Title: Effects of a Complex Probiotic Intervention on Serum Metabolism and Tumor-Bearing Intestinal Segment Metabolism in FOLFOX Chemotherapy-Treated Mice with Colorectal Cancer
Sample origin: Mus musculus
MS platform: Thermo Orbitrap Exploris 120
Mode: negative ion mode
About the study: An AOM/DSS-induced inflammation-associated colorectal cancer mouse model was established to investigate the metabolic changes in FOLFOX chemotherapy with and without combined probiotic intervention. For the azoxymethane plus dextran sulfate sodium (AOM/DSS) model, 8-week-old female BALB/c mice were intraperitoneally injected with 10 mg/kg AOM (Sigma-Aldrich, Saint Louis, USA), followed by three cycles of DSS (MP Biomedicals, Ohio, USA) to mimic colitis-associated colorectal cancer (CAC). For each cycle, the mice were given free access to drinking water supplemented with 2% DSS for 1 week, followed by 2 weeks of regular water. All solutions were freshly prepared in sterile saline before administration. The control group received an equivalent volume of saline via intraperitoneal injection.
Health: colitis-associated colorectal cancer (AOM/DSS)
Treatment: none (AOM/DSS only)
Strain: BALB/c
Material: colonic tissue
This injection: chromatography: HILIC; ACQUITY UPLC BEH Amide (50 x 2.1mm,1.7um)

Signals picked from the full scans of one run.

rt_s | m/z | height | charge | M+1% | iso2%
105 | 455.176 | 5.3e5 | - | - | -
105 | 567.340 | 4.6e5 | - | - | -
105 | 142.025 | 4.1e5 | - | - | -
105 | 297.021 | 4.0e5 | - | - | -
105 | 576.295 | 3.1e5 | - | - | -
105 | 232.984 | 3.0e5 | - | - | -
105 | 893.550 | 2.7e5 | - | - | -
105 | 604.322 | 2.5e5 | - | - | -
105 | 138.055 | 2.4e5 | - | - | -
105 | 149.006 | 2.0e5 | - | - | -
105 | 219.977 | 1.9e5 | - | - | -
106 | 199.087 | 1.6e6 | 1 | 18 | -
106 | 905.515 | 1.5e6 | 1 | 54 | -
106 | 869.552 | 1.1e6 | 1 | 48 | -
106 | 574.280 | 9.4e5 | 1 | 30 | -
106 | 386.075 | 9.2e5 | - | - | -
106 | 605.319 | 7.5e5 | 1 | 34 | -
106 | 211.002 | 4.2e5 | - | - | -
106 | 871.566 | 4.0e5 | - | - | -
106 | 202.026 | 3.4e5 | - | - | -
106 | 72.009 | 2.8e5 | - | - | -
106 | 666.468 | 2.8e5 | - | - | -
106 | 607.334 | 2.8e5 | - | - | -
106 | 478.328 | 2.7e5 | - | - | -
106 | 294.112 | 1.9e5 | - | - | -
106 | 549.290 | 1.9e5 | - | - | -
106 | 566.343 | 1.7e5 | - | - | -
106 | 358.080 | 1.7e5 | - | - | -
106 | 541.324 | 1.7e6 | 1 | 25 | -
106 | 488.313 | 1.7e6 | 1 | 31 | -
106 | 528.308 | 1.3e6 | 1 | 27 | -
106 | 604.359 | 1.2e6 | 1 | 38 | -
106 | 514.305 | 1.1e6 | 1 | 25 | 35
106 | 907.529 | 1.0e6 | 1 | 50 | -
106 | 526.294 | 8.9e5 | - | - | -
106 | 423.153 | 6.9e5 | - | - | -
106 | 476.312 | 6.5e5 | - | - | -
106 | 547.274 | 6.3e5 | - | - | -
106 | 611.311 | 6.1e5 | - | - | -
106 | 740.369 | 5.8e5 | 1 | 45 | -
